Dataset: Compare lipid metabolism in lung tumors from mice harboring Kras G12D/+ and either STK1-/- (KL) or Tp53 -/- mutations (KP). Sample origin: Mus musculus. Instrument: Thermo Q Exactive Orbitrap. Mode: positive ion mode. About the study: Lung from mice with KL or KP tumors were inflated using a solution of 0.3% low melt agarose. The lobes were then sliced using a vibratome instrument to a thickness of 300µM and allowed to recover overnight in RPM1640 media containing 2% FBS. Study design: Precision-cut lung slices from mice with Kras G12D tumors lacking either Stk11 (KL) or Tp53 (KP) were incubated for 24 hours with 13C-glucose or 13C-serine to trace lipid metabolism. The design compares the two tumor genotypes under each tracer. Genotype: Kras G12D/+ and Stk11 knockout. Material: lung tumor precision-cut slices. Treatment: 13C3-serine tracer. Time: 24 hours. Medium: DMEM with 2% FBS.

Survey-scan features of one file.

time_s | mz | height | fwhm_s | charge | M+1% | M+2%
666 | 786.528 | 1.7e6 | 14 | - | - | -
666 | 852.576 | 1.7e6 | 6 | 1 | 63 | -
666 | 895.569 | 1.2e6 | 4 | - | - | -
666 | 536.277 | 8.1e5 | 5 | - | - | -
666 | 736.512 | 7.4e5 | 9 | 1 | 73 | -
666 | 1379.059 | 6.1e5 | 2 | 1 | 91 | -
667 | 776.579 | 4.2e6 | 6 | 1 | 48 | 12
667 | 785.532 | 1.1e6 | 5 | - | - | -
667 | 736.548 | 1.0e6 | 4 | 1 | 45 | -
667 | 916.590 | 6.6e5 | 4 | - | - | -
667 | 1033.734 | 4.1e6 | 5 | 1 | 71 | 21
667 | 778.559 | 3.9e6 | 4 | 1 | 42 | -
667 | 757.537 | 2.8e6 | 8 | 1 | 55 | 16
667 | 709.609 | 2.7e6 | 4 | - | - | -
667 | 739.527 | 2.6e6 | 7 | - | - | -
667 | 723.539 | 2.1e6 | 4 | 1 | 57 | -
667 | 750.564 | 2.0e6 | 6 | 1 | 46 | -
667 | 736.584 | 1.7e6 | 4 | 1 | 54 | -
667 | 639.534 | 1.1e6 | 6 | - | - | -
667 | 512.277 | 8.9e5 | 5 | - | - | -
667 | 607.509 | 7.3e5 | 4 | 1 | 60 | -
667 | 818.581 | 6.6e5 | 4 | - | - | -
667 | 955.609 | 6.6e5 | 4 | - | - | -
667 | 530.287 | 6.0e5 | 5 | - | - | -
668 | 802.538 | 5.7e6 | 5 | 1 | 49 | -
668 | 716.521 | 4.9e6 | 10 | - | - | -
668 | 790.538 | 3.2e6 | 4 | 1 | 34 | -
668 | 769.548 | 2.6e6 | 4 | 1 | 41 | 15
668 | 775.548 | 2.5e6 | 7 | - | - | -
668 | 761.532 | 2.1e6 | 4 | - | - | -
668 | 888.595 | 2.0e6 | 4 | 1 | 55 | -
668 | 583.508 | 1.3e6 | 5 | 1 | 38 | -
668 | 568.303 | 1.3e6 | 5 | 1 | 29 | -
668 | 855.557 | 1.2e6 | 17 | - | - | -
668 | 1489.070 | 7.1e5 | 3 | 1 | 84 | -
668 | 1611.075 | 7.0e5 | 8 | - | - | -
668 | 896.573 | 6.5e5 | 4 | - | - | -
668 | 842.587 | 5.9e5 | 4 | - | - | -
668 | 1594.078 | 5.8e5 | 4 | - | - | -
668 | 1229.773 | 3.9e6 | 5 | 1 | 69 | 33
668 | 1472.041 | 3.6e6 | 4 | 1 | 84 | 39
668 | 659.512 | 1.9e6 | 6 | - | - | -
668 | 1006.666 | 1.1e6 | 4 | - | - | -
668 | 789.534 | 7.1e5 | 4 | - | - | -
668 | 794.533 | 6.9e5 | 7 | - | - | -
668 | 739.376 | 6.5e5 | 4 | - | - | -
668 | 1459.141 | 6.5e5 | 3 | 1 | 131 | -
668 | 783.569 | 6.4e5 | 15 | - | - | -
668 | 518.493 | 5.8e5 | 7 | - | - | -
669 | 1024.678 | 6.5e6 | 5 | 1 | 66 | 28
669 | 1427.033 | 3.6e6 | 5 | 1 | 86 | 43
669 | 1586.074 | 2.0e6 | 5 | 1 | 115 | 60
669 | 544.303 | 1.4e6 | 4 | - | - | -
669 | 866.591 | 7.6e5 | 6 | - | - | -
669 | 1032.728 | 6.7e5 | 3 | - | - | -
669 | 1450.085 | 3.6e6 | 5 | 1 | 80 | 43
669 | 1620.095 | 1.2e6 | 5 | 1 | 90 | -
669 | 526.293 | 9.8e5 | 4 | - | - | -
669 | 1382.023 | 7.6e5 | 7 | 1 | 84 | -
669 | 954.606 | 7.2e5 | 6 | - | - | -
669 | 718.528 | 6.0e5 | 9 | - | - | -
670 | 1515.086 | 5.4e6 | 4 | 1 | 93 | 49
670 | 679.448 | 4.3e6 | 4 | 1 | 45 | 16
670 | 698.557 | 8.8e5 | 7 | - | - | -
670 | 828.574 | 7.6e5 | 8 | - | - | -
670 | 660.516 | 6.4e5 | 6 | - | - | -
670 | 702.507 | 2.3e6 | 6 | - | - | -
670 | 1520.040 | 2.1e6 | 5 | 1 | 72 | 43
670 | 1470.054 | 1.3e6 | 5 | 1 | 92 | -
670 | 784.585 | 1.2e6 | 9 | 1 | 52 | -
670 | 713.510 | 9.1e5 | 5 | - | - | -
670 | 680.545 | 6.8e5 | 5 | - | - | -
670 | 838.595 | 6.7e5 | 5 | - | - | -
671 | 708.553 | 2.4e6 | 7 | 1 | 61 | -
671 | 680.569 | 8.4e5 | 4 | - | - | -
671 | 808.583 | 8.0e5 | 8 | - | - | -
671 | 799.531 | 7.6e5 | 8 | - | - | -
671 | 829.577 | 7.4e5 | 6 | - | - | -
671 | 1622.104 | 7.3e5 | 4 | - | - | -
671 | 787.488 | 6.6e5 | 4 | - | - | -
671 | 1511.054 | 1.1e6 | 5 | 1 | 130 | 53
671 | 770.532 | 9.4e5 | 6 | - | - | -
671 | 615.534 | 6.3e5 | 7 | - | - | -
672 | 1408.038 | 5.0e6 | 5 | 1 | 97 | 51
672 | 721.585 | 4.1e6 | 5 | 1 | 45 | 16
672 | 1612.090 | 1.7e6 | 7 | - | - | -
672 | 802.595 | 1.1e6 | 15 | 1 | 57 | -
672 | 1660.090 | 3.3e6 | 3 | 1 | 92 | 60
672 | 897.621 | 1.6e6 | 6 | 1 | 53 | -
672 | 814.596 | 1.2e6 | 6 | 1 | 51 | -
672 | 1678.121 | 9.7e5 | 2 | - | - | -
672 | 809.563 | 9.5e5 | 6 | - | - | -
672 | 637.556 | 7.4e5 | 3 | - | - | -
672 | 932.608 | 6.3e5 | 8 | - | - | -
673 | 774.564 | 6.3e6 | 6 | 1 | 39 | -
673 | 677.559 | 5.6e6 | 5 | 1 | 49 | 30
673 | 708.534 | 2.3e6 | 9 | - | - | -
673 | 732.553 | 1.0e6 | 13 | - | - | -
673 | 795.559 | 7.0e5 | 14 | - | - | -
673 | 884.806 | 5.8e5 | 3 | - | - | -
673 | 1613.094 | 1.5e6 | 6 | 1 | 53 | -
673 | 1653.117 | 1.5e6 | 6 | - | - | -
673 | 736.584 | 1.3e6 | 6 | - | - | -
673 | 847.568 | 8.6e5 | 6 | 1 | 59 | -
673 | 737.494 | 8.5e5 | 4 | - | - | -
673 | 1629.111 | 7.4e5 | 10 | - | - | -
674 | 830.554 | 7.3e6 | 6 | 1 | 57 | 13
674 | 1636.089 | 5.7e6 | 4 | 1 | 116 | 54
674 | 1477.048 | 4.6e6 | 4 | 1 | 88 | 55
674 | 662.476 | 2.4e6 | 7 | - | - | -
674 | 933.546 | 1.3e6 | 5 | 1 | 68 | -
674 | 710.511 | 1.0e6 | 4 | - | - | -
674 | 738.506 | 9.6e5 | 10 | - | - | -
674 | 1524.078 | 8.1e5 | 4 | - | - | -
674 | 760.548 | 6.5e5 | 5 | - | - | -
674 | 731.529 | 6.2e6 | 3 | - | - | -
674 | 882.597 | 4.7e6 | 5 | - | - | -
674 | 765.537 | 3.7e6 | 11 | - | - | -
674 | 1750.122 | 3.4e6 | 5 | 1 | 102 | -
674 | 583.324 | 2.0e6 | 6 | 1 | 25 | -
674 | 606.544 | 1.8e6 | 12 | - | - | -
674 | 1591.080 | 1.7e6 | 4 | 1 | 100 | -
674 | 764.580 | 1.1e6 | 5 | - | - | -
674 | 872.761 | 1.1e6 | 6 | - | - | -
674 | 1753.131 | 8.6e5 | 4 | - | - | -
674 | 603.293 | 7.2e5 | 8 | - | - | -
674 | 783.553 | 7.2e5 | 3 | - | - | -
675 | 1791.148 | 2.5e6 | 4 | 1 | 99 | 52
675 | 1615.080 | 1.9e6 | 5 | 1 | 74 | -
675 | 1654.120 | 1.3e6 | 5 | 1 | 52 | -
675 | 1767.149 | 1.1e6 | 4 | - | - | -
676 | 827.663 | 1.8e6 | 4 | - | - | -
676 | 645.545 | 7.0e5 | 7 | 1 | 53 | -
676 | 518.368 | 6.3e5 | 6 | - | - | -
676 | 620.566 | 5.3e6 | 6 | 1 | 49 | 11
676 | 809.606 | 3.3e6 | 6 | 1 | 44 | 20
676 | 859.758 | 5.9e5 | 8 | - | - | -
677 | 909.546 | 4.9e6 | 7 | 1 | 57 | -
677 | 1432.038 | 3.0e6 | 6 | 1 | 75 | -
677 | 1456.038 | 2.5e6 | 5 | 1 | 81 | -
677 | 750.505 | 1.5e6 | 6 | 1 | 50 | -
677 | 1650.088 | 1.2e6 | 12 | - | - | -
677 | 883.600 | 1.0e6 | 6 | - | - | -
677 | 856.568 | 9.5e5 | 4 | - | - | -
677 | 1593.086 | 9.1e5 | 6 | - | - | -
677 | 513.537 | 7.0e5 | 5 | - | - | -
677 | 850.595 | 6.9e5 | 8 | - | - | -
677 | 675.590 | 3.6e6 | 5 | 1 | 41 | -
677 | 1503.064 | 2.4e6 | 12 | 1 | 78 | -
677 | 822.564 | 2.3e6 | 7 | 1 | 61 | -
677 | 1663.110 | 2.0e6 | 4 | - | - | -
677 | 805.575 | 2.0e6 | 6 | - | - | -
677 | 1480.065 | 1.7e6 | 9 | 1 | 60 | 73
677 | 712.527 | 1.6e6 | 5 | 1 | 40 | -
677 | 663.479 | 1.2e6 | 8 | - | - | -
677 | 1768.153 | 9.7e5 | 5 | - | - | -
677 | 594.485 | 8.7e5 | 5 | - | - | -
678 | 1723.100 | 2.5e6 | 4 | 1 | 111 | 88
678 | 734.569 | 1.9e6 | 8 | 1 | 61 | -
678 | 566.522 | 9.1e5 | 3 | - | - | -
678 | 842.562 | 7.6e5 | 7 | - | - | -
678 | 1527.065 | 1.3e6 | 5 | 1 | 89 | -
678 | 1507.056 | 1.0e6 | 3 | - | - | -
678 | 1421.040 | 6.6e5 | 3 | - | - | -
678 | 760.511 | 6.3e5 | 14 | - | - | -
679 | 1699.101 | 2.3e6 | 5 | 1 | 110 | 65
679 | 727.576 | 2.2e6 | 5 | - | - | -
679 | 649.401 | 1.7e6 | 4 | 1 | 48 | -
679 | 1618.100 | 1.5e6 | 8 | - | - | -
679 | 1664.112 | 1.1e6 | 8 | - | - | -
679 | 794.553 | 1.0e6 | 4 | - | - | -
679 | 813.976 | 7.8e5 | 3 | - | - | -
679 | 766.538 | 4.3e6 | 12 | 1 | 42 | -
679 | 686.476 | 2.0e6 | 6 | 1 | 42 | -
679 | 565.519 | 1.5e6 | 5 | - | - | -
679 | 832.570 | 1.4e6 | 11 | 1 | 58 | -
679 | 776.579 | 1.3e6 | 3 | - | - | -
679 | 800.520 | 1.1e6 | 4 | - | - | -
679 | 1628.093 | 7.7e5 | 10 | - | - | -
679 | 820.549 | 7.3e5 | 5 | - | - | -
680 | 1458.053 | 3.9e6 | 8 | 1 | 116 | -
680 | 1675.098 | 1.6e6 | 4 | 1 | 100 | -
680 | 760.201 | 1.1e6 | 5 | - | - | -
680 | 858.524 | 1.1e6 | 9 | - | - | -
680 | 1603.089 | 1.0e6 | 6 | - | - | -
680 | 538.519 | 9.7e5 | 6 | - | - | -
680 | 845.529 | 6.8e5 | 3 | - | - | -
680 | 715.510 | 6.6e5 | 8 | - | - | -
680 | 1600.081 | 5.9e5 | 5 | 1 | 145 | 102
680 | 742.537 | 4.0e6 | 15 | - | - | -
680 | 844.614 | 3.4e6 | 5 | 1 | 45 | 18
680 | 520.508 | 1.4e6 | 5 | - | - | -
680 | 1027.697 | 1.2e6 | 5 | 1 | 62 | -
680 | 1652.094 | 1.2e6 | 8 | 1 | 48 | -
680 | 1533.072 | 1.0e6 | 4 | - | - | -
680 | 761.200 | 9.8e5 | 3 | - | - | -
680 | 1566.078 | 8.8e5 | 6 | - | - | -
680 | 1686.105 | 8.7e5 | 4 | 1 | 95 | 88
680 | 1648.080 | 8.6e5 | 9 | 1 | 151 | -
680 | 800.580 | 7.6e5 | 5 | - | - | -
680 | 637.499 | 6.2e5 | 4 | - | - | -
681 | 790.549 | 6.7e6 | 11 | - | - | -
681 | 1508.067 | 3.9e6 | 6 | 1 | 74 | -
681 | 1434.052 | 3.5e6 | 9 | 1 | 81 | -
681 | 1422.053 | 2.8e6 | 5 | 1 | 71 | 41
681 | 1553.078 | 2.5e6 | 5 | 1 | 102 | 62
681 | 1611.084 | 1.7e6 | 5 | 1 | 113 | 96
681 | 1627.089 | 1.3e6 | 7 | - | - | -
681 | 1446.054 | 1.3e6 | 5 | 1 | 88 | -
681 | 1624.079 | 1.1e6 | 8 | - | - | -
681 | 1580.094 | 7.0e5 | 6 | - | - | -
681 | 1563.082 | 6.6e5 | 7 | - | - | -
681 | 1635.085 | 6.5e5 | 7 | - | - | -
681 | 1492.065 | 6.4e5 | 3 | - | - | -
681 | 1529.079 | 4.5e6 | 5 | 1 | 94 | 44
681 | 662.511 | 4.3e6 | 6 | 1 | 44 | -
681 | 873.622 | 1.4e6 | 5 | 1 | 49 | -
681 | 1542.072 | 1.1e6 | 8 | 1 | 116 | 85
681 | 856.594 | 1.1e6 | 5 | - | - | -
682 | 1026.694 | 2.0e6 | 5 | - | - | -
682 | 1587.084 | 1.8e6 | 5 | 1 | 156 | 75
682 | 1551.091 | 1.1e6 | 3 | - | - | -
682 | 1643.108 | 7.8e5 | 9 | - | - | -
682 | 1604.092 | 7.5e5 | 7 | - | - | -
682 | 1626.948 | 6.3e5 | 4 | - | - | -
682 | 1550.086 | 6.2e5 | 5 | - | - | -
682 | 1505.079 | 5.8e6 | 5 | 1 | 101 | 41
682 | 797.530 | 2.5e6 | 7 | 1 | 44 | -
682 | 743.541 | 2.1e6 | 12 | 1 | 29 | -
682 | 838.595 | 2.1e6 | 4 | 1 | 66 | -
682 | 776.520 | 1.6e6 | 5 | 1 | 51 | -
682 | 795.582 | 1.5e6 | 4 | - | - | -
682 | 533.403 | 1.4e6 | 5 | 1 | 38 | -
682 | 636.496 | 1.1e6 | 6 | - | - | -
682 | 786.507 | 1.0e6 | 8 | - | - | -
682 | 821.531 | 1.0e6 | 6 | 1 | 64 | -
682 | 1619.105 | 7.2e5 | 13 | - | - | -
683 | 736.490 | 4.9e6 | 6 | 1 | 49 | 14
683 | 813.576 | 1.7e6 | 3 | - | - | -
683 | 1394.059 | 1.2e6 | 4 | - | - | -
683 | 834.563 | 1.2e6 | 4 | - | - | -
683 | 657.235 | 1.1e6 | 9 | - | - | -
683 | 808.586 | 1.0e6 | 3 | - | - | -
683 | 896.601 | 7.7e5 | 8 | - | - | -
683 | 1564.088 | 1.0e6 | 5 | 1 | 61 | -
683 | 827.593 | 8.4e5 | 4 | - | - | -
683 | 550.491 | 5.9e5 | 7 | - | - | -
684 | 736.585 | 2.4e6 | 5 | 1 | 52 | -
684 | 796.549 | 2.3e6 | 6 | 1 | 47 | -
684 | 810.563 | 2.1e6 | 5 | 1 | 48 | -
684 | 1651.092 | 1.2e6 | 9 | - | - | -
684 | 1567.078 | 1.1e6 | 7 | - | - | -
684 | 935.561 | 9.2e5 | 3 | - | - | -
684 | 1579.092 | 6.8e5 | 7 | - | - | -
684 | 1558.084 | 7.8e5 | 12 | 1 | 97 | -
684 | 790.593 | 7.3e5 | 6 | - | - | -
684 | 1545.086 | 6.9e5 | 8 | - | - | -
684 | 714.543 | 6.5e5 | 6 | - | - | -
684 | 1644.115 | 5.9e5 | 5 | - | - | -
685 | 834.526 | 1.8e6 | 11 | - | - | -
685 | 547.472 | 1.6e6 | 7 | - | - | -
685 | 698.557 | 1.0e6 | 3 | - | - | -
685 | 1625.084 | 1.0e6 | 9 | 1 | 91 | -
685 | 918.606 | 7.0e5 | 8 | - | - | -
685 | 585.524 | 6.9e5 | 6 | - | - | -
685 | 1395.063 | 6.9e5 | 4 | - | - | -
685 | 795.727 | 6.0e5 | 5 | - | - | -
685 | 591.534 | 6.5e6 | 5 | 1 | 44 | 8
685 | 814.595 | 4.6e6 | 4 | 1 | 44 | -
685 | 715.575 | 3.0e6 | 6 | 1 | 37 | -
685 | 824.579 | 2.2e6 | 9 | 1 | 54 | -
685 | 826.728 | 2.0e6 | 19 | - | - | -
685 | 534.488 | 1.4e6 | 5 | 1 | 35 | -
685 | 763.547 | 1.2e6 | 6 | - | - | -
685 | 739.545 | 1.2e6 | 7 | - | - | -
685 | 923.638 | 9.4e5 | 7 | 1 | 73 | -
685 | 922.776 | 8.2e5 | 6 | - | - | -
685 | 641.550 | 7.9e5 | 8 | - | - | -
685 | 595.560 | 7.3e5 | 4 | - | - | -
686 | 1534.085 | 6.9e6 | 5 | 1 | 82 | -
686 | 785.606 | 5.2e6 | 5 | 1 | 40 | 15
686 | 768.580 | 2.6e6 | 5 | 1 | 52 | -
686 | 826.535 | 2.0e6 | 6 | - | - | -
686 | 766.594 | 1.9e6 | 4 | 1 | 40 | -
686 | 862.760 | 8.3e5 | 4 | - | - | -
686 | 741.522 | 8.1e5 | 11 | - | - | -
687 | 850.559 | 1.7e6 | 9 | 1 | 51 | -
687 | 564.429 | 1.7e6 | 5 | 1 | 36 | -
687 | 523.472 | 1.1e6 | 8 | - | - | -
687 | 679.565 | 9.0e5 | 6 | - | - | -
687 | 1556.091 | 7.6e5 | 10 | - | - | -
687 | 540.535 | 7.3e5 | 5 | - | - | -
687 | 554.514 | 6.0e5 | 6 | - | - | -
687 | 1448.069 | 3.7e6 | 5 | 1 | 82 | 45
687 | 784.585 | 3.5e6 | 5 | 1 | 60 | -
687 | 738.542 | 3.4e6 | 6 | - | - | -
687 | 825.563 | 3.2e6 | 5 | 1 | 58 | 24
687 | 745.586 | 2.9e6 | 5 | 1 | 54 | -
687 | 741.543 | 2.1e6 | 4 | - | - | -
687 | 777.564 | 2.0e6 | 3 | 1 | 45 | -
687 | 825.693 | 1.5e6 | 6 | 1 | 45 | -
687 | 827.731 | 1.5e6 | 17 | - | - | -
687 | 818.593 | 1.5e6 | 8 | - | - | -
687 | 749.551 | 1.1e6 | 11 | - | - | -
687 | 868.606 | 9.9e5 | 5 | 1 | 88 | -
687 | 790.574 | 9.2e5 | 5 | 1 | 60 | -
687 | 531.462 | 7.7e5 | 10 | - | - | -
687 | 858.754 | 6.8e5 | 7 | 1 | 86 | -
687 | 778.595 | 6.7e5 | 4 | - | - | -
687 | 760.584 | 6.4e5 | 4 | - | - | -
688 | 897.773 | 3.6e6 | 12 | 1 | 34 | -
688 | 746.533 | 1.8e6 | 8 | 1 | 44 | -
688 | 772.547 | 1.7e6 | 5 | 1 | 45 | -
688 | 1678.113 | 7.3e5 | 4 | - | - | -
688 | 1510.084 | 7.2e6 | 5 | 1 | 85 | -
688 | 646.582 | 3.4e6 | 5 | 1 | 40 | 16
688 | 688.528 | 2.5e6 | 5 | - | - | -
688 | 1255.789 | 2.4e6 | 4 | 1 | 68 | 40
688 | 1584.099 | 1.8e6 | 8 | 1 | 100 | -
688 | 722.563 | 1.8e6 | 4 | - | - | -
688 | 516.426 | 1.4e6 | 4 | - | - | -
688 | 827.539 | 8.6e5 | 6 | - | - | -
688 | 1261.814 | 8.2e5 | 4 | 1 | 77 | -
688 | 559.493 | 6.2e5 | 6 | - | - | -
688 | 1592.091 | 6.0e5 | 5 | - | - | -
689 | 783.563 | 6.1e6 | 5 | 1 | 19 | -
689 | 802.536 | 2.6e6 | 4 | 1 | 40 | -
689 | 691.574 | 2.4e6 | 3 | 1 | 38 | -
689 | 835.621 | 2.2e6 | 4 | 1 | 55 | -
689 | 666.507 | 1.8e6 | 8 | - | - | -
689 | 1522.085 | 1.4e6 | 5 | - | - | -
689 | 540.498 | 1.2e6 | 6 | - | - | -
689 | 764.558 | 9.3e5 | 3 | - | - | -
689 | 1568.085 | 8.2e5 | 8 | 1 | 118 | -
689 | 859.530 | 8.1e5 | 14 | - | - | -
689 | 829.678 | 7.4e5 | 5 | - | - | -
689 | 1472.069 | 6.0e5 | 5 | - | - | -
689 | 1498.083 | 2.9e6 | 3 | 1 | 83 | 40
689 | 1453.100 | 1.3e6 | 4 | 1 | 87 | 43
689 | 1451.079 | 6.3e5 | 3 | - | - | -
690 | 1474.084 | 5.1e6 | 3 | 1 | 97 | 39
690 | 894.601 | 2.6e6 | 4 | 1 | 65 | -
690 | 637.556 | 2.5e6 | 4 | 1 | 49 | -
690 | 897.585 | 2.4e6 | 5 | 1 | 70 | -
690 | 1634.115 | 2.1e6 | 5 | 1 | 115 | 76
690 | 1479.116 | 2.0e6 | 3 | 1 | 92 | 47
690 | 1596.103 | 1.2e6 | 2 | - | - | -
690 | 689.532 | 9.1e5 | 5 | - | - | -
690 | 1503.117 | 8.6e5 | 3 | 1 | 129 | -
690 | 1593.092 | 6.0e5 | 5 | - | - | -
690 | 864.639 | 1.6e6 | 5 | - | - | -
690 | 637.498 | 1.5e6 | 5 | - | - | -
690 | 1457.107 | 1.3e6 | 3 | 1 | 101 | -
690 | 1608.100 | 1.3e6 | 6 | - | - | -
690 | 708.587 | 8.5e5 | 4 | - | - | -
691 | 681.523 | 4.2e6 | 4 | 1 | 39 | -
691 | 1507.121 | 3.4e6 | 4 | 1 | 90 | 50
691 | 1426.137 | 2.3e6 | 3 | 1 | 87 | -
691 | 1516.112 | 2.0e6 | 3 | - | - | -
691 | 1465.075 | 1.1e6 | 4 | 1 | 108 | -
691 | 1658.116 | 9.0e5 | 4 | - | - | -
691 | 1421.106 | 6.7e6 | 4 | 1 | 93 | 41
691 | 690.544 | 6.0e6 | 6 | 1 | 40 | 12
691 | 1581.137 | 3.3e6 | 3 | 1 | 116 | 71
691 | 613.555 | 3.0e6 | 5 | 1 | 36 | -
691 | 1610.114 | 1.9e6 | 5 | 1 | 102 | 67
691 | 741.530 | 1.5e6 | 3 | - | - | -
692 | 1557.136 | 6.0e6 | 3 | 1 | 99 | 47
692 | 636.496 | 3.5e6 | 5 | - | - | -
692 | 873.584 | 2.9e6 | 6 | 1 | 72 | 32
692 | 1542.128 | 1.1e6 | 5 | - | - | -
692 | 1432.091 | 7.7e5 | 3 | - | - | -
692 | 712.526 | 5.6e6 | 4 | 1 | 51 | -
692 | 776.581 | 2.4e6 | 6 | 1 | 67 | -
692 | 1441.072 | 2.3e6 | 3 | 1 | 107 | 55
692 | 1418.083 | 1.7e6 | 7 | - | - | -
692 | 1393.111 | 1.4e6 | 3 | 1 | 77 | -
692 | 685.565 | 1.4e6 | 3 | - | - | -
692 | 1587.114 | 1.1e6 | 4 | - | - | -
692 | 1495.122 | 8.1e5 | 3 | - | - | -
693 | 836.522 | 1.3e6 | 5 | - | - | -
693 | 751.548 | 1.0e6 | 2 | - | - | -
693 | 579.534 | 6.0e6 | 4 | 1 | 37 | -
693 | 1533.137 | 3.3e6 | 3 | 1 | 77 | 43
693 | 682.562 | 3.0e6 | 6 | - | - | -
693 | 768.573 | 1.8e6 | 4 | - | - | -
693 | 810.600 | 9.9e5 | 3 | - | - | -
694 | 661.527 | 6.0e6 | 4 | 1 | 35 | -
694 | 1424.069 | 4.1e6 | 7 | 1 | 97 | -
694 | 865.579 | 2.5e6 | 6 | - | - | -
694 | 1498.085 | 2.2e6 | 7 | - | - | -
694 | 520.508 | 1.7e6 | 4 | 1 | 40 | -
694 | 1367.057 | 1.3e6 | 5 | 1 | 73 | -
694 | 883.609 | 1.2e6 | 2 | - | - | -
694 | 1519.071 | 1.1e6 | 6 | - | - | -
695 | 1420.076 | 1.4e6 | 6 | - | - | -
695 | 1421.040 | 1.4e6 | 7 | - | - | -
695 | 683.565 | 1.3e6 | 7 | - | - | -
695 | 762.542 | 1.4e6 | 3 | - | - | -
695 | 1521.092 | 1.4e6 | 5 | - | - | -
